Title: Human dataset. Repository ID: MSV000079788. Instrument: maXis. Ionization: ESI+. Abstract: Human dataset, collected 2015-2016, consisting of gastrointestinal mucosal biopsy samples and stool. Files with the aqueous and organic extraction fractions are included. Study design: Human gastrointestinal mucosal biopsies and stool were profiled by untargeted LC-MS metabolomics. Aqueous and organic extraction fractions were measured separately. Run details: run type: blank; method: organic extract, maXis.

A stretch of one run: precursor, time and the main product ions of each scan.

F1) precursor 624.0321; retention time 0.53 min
strong (>30%): 622.0285
medium (5-30%): 540.0044 477.9885
weak (<5%): 558.0141

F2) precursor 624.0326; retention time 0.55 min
strong (>30%): 622.0289
medium (5-30%): 540.0042
weak (<5%): 477.9886 558.0144

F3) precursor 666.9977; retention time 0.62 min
strong (>30%): 622.0260
medium (5-30%): 623.0285 540.0067
weak (<5%): 558.0204 477.9900

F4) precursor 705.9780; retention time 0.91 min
strong (>30%): 644.0055 540.0062 602.0262 705.9799
medium (5-30%): 622.0505 562.0076 357.1963 234.9431 644.0978 312.7566

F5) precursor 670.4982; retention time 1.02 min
strong (>30%): 622.0258 623.0236
medium (5-30%): 540.0046 393.9647 602.0276 477.9854 520.0088 354.9346 386.9242 655.9316

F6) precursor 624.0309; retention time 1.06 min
strong (>30%): 622.0287
medium (5-30%): 540.0046 477.9873
weak (<5%): 558.0146

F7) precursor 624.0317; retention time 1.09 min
strong (>30%): 622.0284
medium (5-30%): 540.0048 477.9888
weak (<5%): 558.0146

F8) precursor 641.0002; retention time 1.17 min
strong (>30%): 602.0216 517.9957
medium (5-30%): 603.0190 637.9678 393.9639 542.3721 601.8151 174.9721 440.9121 538.0109

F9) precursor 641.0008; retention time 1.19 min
strong (>30%): 602.0209
medium (5-30%): 539.9996 540.0323 174.9800 603.0206 518.0001 582.0130 232.9186 240.0714 457.9910

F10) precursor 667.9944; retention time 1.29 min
strong (>30%): 622.0266
medium (5-30%): 624.0267 602.0152 623.0297 539.9994 477.9837 455.9915 623.0973 394.0338 622.1145

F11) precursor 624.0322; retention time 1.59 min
strong (>30%): 622.0287
medium (5-30%): 540.0043
weak (<5%): 477.9878

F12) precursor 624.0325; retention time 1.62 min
strong (>30%): 622.0289
medium (5-30%): 540.0043 477.9875
weak (<5%): 558.0148

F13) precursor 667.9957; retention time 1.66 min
strong (>30%): 622.0259
medium (5-30%): 623.0287 539.9989 477.9901 343.0673 622.0982 602.0278 466.5514 331.9556 565.9404

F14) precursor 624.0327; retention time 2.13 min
strong (>30%): 622.0287
medium (5-30%): 540.0045 477.9888
weak (<5%): 558.0148

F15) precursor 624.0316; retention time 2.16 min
strong (>30%): 622.0286
medium (5-30%): 540.0046 477.9881
weak (<5%): 558.0148

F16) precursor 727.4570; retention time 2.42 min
strong (>30%): 727.4590
medium (5-30%): 262.8329 168.0328 507.0986 566.9488 156.0711 332.1730 118.0863 207.0593 253.2478

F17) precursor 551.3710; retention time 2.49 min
strong (>30%): 551.3694
medium (5-30%): 301.1505 384.0489 419.8188 469.1764 243.0574 336.2023 128.1095 255.1033 310.9767

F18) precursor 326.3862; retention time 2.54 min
strong (>30%): 326.3876
medium (5-30%): 186.2298 243.8901 247.2493 233.9498 220.8709 192.8770 114.0957 235.9018 238.8871

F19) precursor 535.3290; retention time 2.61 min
strong (>30%): 535.3268
medium (5-30%): 449.2146 532.4015
weak (<5%): 170.0601 243.0871 271.1116 464.7134 160.8345 255.9342 421.1969

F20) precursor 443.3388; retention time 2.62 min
strong (>30%): 443.3383
medium (5-30%): 286.8843 163.0783 309.2592 160.7967 174.0136 216.0326 441.3205 161.0337 220.9511

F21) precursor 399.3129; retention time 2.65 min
strong (>30%): 399.3124 117.9604 115.9657 119.9576 172.9902 118.9723
medium (5-30%): 116.9708 181.0554 375.9653 160.9938

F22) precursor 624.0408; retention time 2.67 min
strong (>30%): 622.0385
medium (5-30%): 540.0121
weak (<5%): 477.9955 558.0242

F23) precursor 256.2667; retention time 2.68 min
strong (>30%): 256.2677
medium (5-30%): 115.9648 192.8747 168.9839 143.0003 158.9829 167.0825 117.9594 254.1920 228.8977

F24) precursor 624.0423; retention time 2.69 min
strong (>30%): 622.0378
medium (5-30%): 540.0121 477.9957 558.0224

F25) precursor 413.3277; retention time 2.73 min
strong (>30%): 413.3282
medium (5-30%): 143.0892 175.0746 301.1889 168.0298 135.1212 287.8819 184.0746 334.2455 286.0971

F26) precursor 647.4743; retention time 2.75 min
strong (>30%): 647.4737
medium (5-30%): 351.2480 166.0505 293.2061 410.7874 612.6696 155.0085 233.1237 258.9306 640.2151

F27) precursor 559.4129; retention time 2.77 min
strong (>30%): 559.4119
weak (<5%): 541.1642 373.3206 292.2505 325.2268 295.9730 253.9841 459.3303 533.7802 285.3191

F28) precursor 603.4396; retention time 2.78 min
strong (>30%): 603.4377
medium (5-30%): 131.0349 601.4106 577.2437 211.0762 222.0832 317.2360 479.3795 274.8111 357.1577

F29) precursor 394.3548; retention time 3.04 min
strong (>30%): 394.3539
medium (5-30%): 134.0992 323.2672
weak (<5%): 322.2567 170.9969 189.0067 184.9902 185.0113 174.9944 173.0126

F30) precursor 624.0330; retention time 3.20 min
strong (>30%): 622.0290
medium (5-30%): 540.0052 558.0146 477.9878
weak (<5%): 393.9707 475.9910

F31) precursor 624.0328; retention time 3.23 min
strong (>30%): 622.0289
medium (5-30%): 540.0061 477.9882
weak (<5%): 558.0161 393.9706

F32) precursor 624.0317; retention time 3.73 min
strong (>30%): 622.0286
medium (5-30%): 540.0047 477.9883
weak (<5%): 393.9701 558.0161

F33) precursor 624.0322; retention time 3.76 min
strong (>30%): 622.0288
medium (5-30%): 540.0051 477.9879
weak (<5%): 558.0154

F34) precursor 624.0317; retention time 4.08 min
strong (>30%): 622.0287
medium (5-30%): 540.0043
weak (<5%): 477.9883 558.0139

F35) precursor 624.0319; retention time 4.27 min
strong (>30%): 622.0290
medium (5-30%): 540.0044 477.9871
weak (<5%): 558.0153

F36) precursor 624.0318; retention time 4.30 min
strong (>30%): 622.0286
medium (5-30%): 540.0048 477.9875

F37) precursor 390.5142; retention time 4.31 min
strong (>30%): 149.0228 289.0018 247.9309 289.9420 325.8521 373.9714 115.9573 140.9976 270.9166 303.7565

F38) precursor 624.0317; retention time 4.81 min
strong (>30%): 622.0285
medium (5-30%): 540.0044
weak (<5%): 477.9878

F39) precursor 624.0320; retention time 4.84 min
strong (>30%): 622.0284
medium (5-30%): 540.0042 477.9882
weak (<5%): 558.0141

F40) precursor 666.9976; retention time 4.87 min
strong (>30%): 622.0274
medium (5-30%): 623.0347 540.0027 602.0190 624.0316 541.0068
weak (<5%): 518.0058 345.0727 653.9731

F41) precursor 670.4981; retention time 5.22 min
strong (>30%): 622.0253 623.0293
medium (5-30%): 539.9973 540.9957 602.0209 359.7671 437.1305 538.8597 445.6622 477.9813

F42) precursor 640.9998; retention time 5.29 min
strong (>30%): 602.0203
medium (5-30%): 619.9562 603.0248 582.0167 120.9874 455.9916 592.7747 395.9854 489.7735 356.0592

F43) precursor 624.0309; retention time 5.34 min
strong (>30%): 622.0285
medium (5-30%): 540.0046
weak (<5%): 477.9877

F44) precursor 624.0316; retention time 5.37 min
strong (>30%): 622.0286
medium (5-30%): 540.0042
weak (<5%): 477.9876

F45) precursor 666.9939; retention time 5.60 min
strong (>30%): 622.0258
medium (5-30%): 540.0002 623.0291 624.0248 558.0145 325.2677 284.8740 475.9949 457.9828 286.7424

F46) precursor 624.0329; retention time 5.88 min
strong (>30%): 622.0293
medium (5-30%): 540.0052 477.9882
weak (<5%): 558.0162

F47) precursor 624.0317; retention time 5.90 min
strong (>30%): 622.0291
medium (5-30%): 540.0046 477.9884
weak (<5%): 558.0153

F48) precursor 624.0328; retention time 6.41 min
strong (>30%): 622.0287
medium (5-30%): 540.0054 558.0152 477.9890
weak (<5%): 393.9691

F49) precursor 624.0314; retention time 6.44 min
strong (>30%): 622.0292
medium (5-30%): 540.0044 477.9888
weak (<5%): 558.0154

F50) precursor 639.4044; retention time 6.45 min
strong (>30%): 639.4066
medium (5-30%): 464.6519 472.3921 559.4201 341.2072 116.9765 256.0392 334.1721 451.0418 515.6796

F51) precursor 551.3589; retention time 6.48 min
strong (>30%): 551.3624
medium (5-30%): 301.1403 184.8925 287.1483 174.9929 459.5427 263.9458 279.1562 343.1896 549.0568

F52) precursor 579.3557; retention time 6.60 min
strong (>30%): 579.3568
medium (5-30%): 184.0706 301.1440 381.3037 147.0174 227.1272 355.1827 95.0485 495.2584 537.2019

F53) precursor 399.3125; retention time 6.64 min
strong (>30%): 399.3123 115.9644 117.9595
medium (5-30%): 133.9764 185.0469 236.9867 160.9911 288.9308 246.9174 343.2308

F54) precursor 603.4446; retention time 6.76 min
strong (>30%): 603.4467
medium (5-30%): 125.0760 173.0777
weak (<5%): 256.1013 301.1410 403.7953 300.1653 271.1100 301.9188 325.2357

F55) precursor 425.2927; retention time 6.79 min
strong (>30%): 425.2937
medium (5-30%): 189.0065 151.0021 341.2050 174.9908 115.9636 201.0514 143.0038 365.6863 170.9985

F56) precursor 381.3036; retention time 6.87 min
strong (>30%): 212.2379 137.1071 167.1532 173.0248 174.0172 327.1713 114.0921 287.1183 141.1657 112.9886

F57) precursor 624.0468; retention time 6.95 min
strong (>30%): 622.0422
medium (5-30%): 540.0169 477.9992 558.0270
weak (<5%): 393.9785

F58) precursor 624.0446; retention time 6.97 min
strong (>30%): 622.0414
medium (5-30%): 540.0164 477.9988 558.0261
weak (<5%): 476.0025 393.9779

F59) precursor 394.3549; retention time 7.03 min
strong (>30%): 394.3555 134.0978
medium (5-30%): 322.2597 173.0135
weak (<5%): 98.9631 323.2675 183.0665 158.9972 199.0344 179.0340

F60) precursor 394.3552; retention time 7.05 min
strong (>30%): 394.3545
medium (5-30%): 134.0998 323.2685
weak (<5%): 184.9899 322.2599 172.9904 185.0161 135.1001 132.1057 170.9963
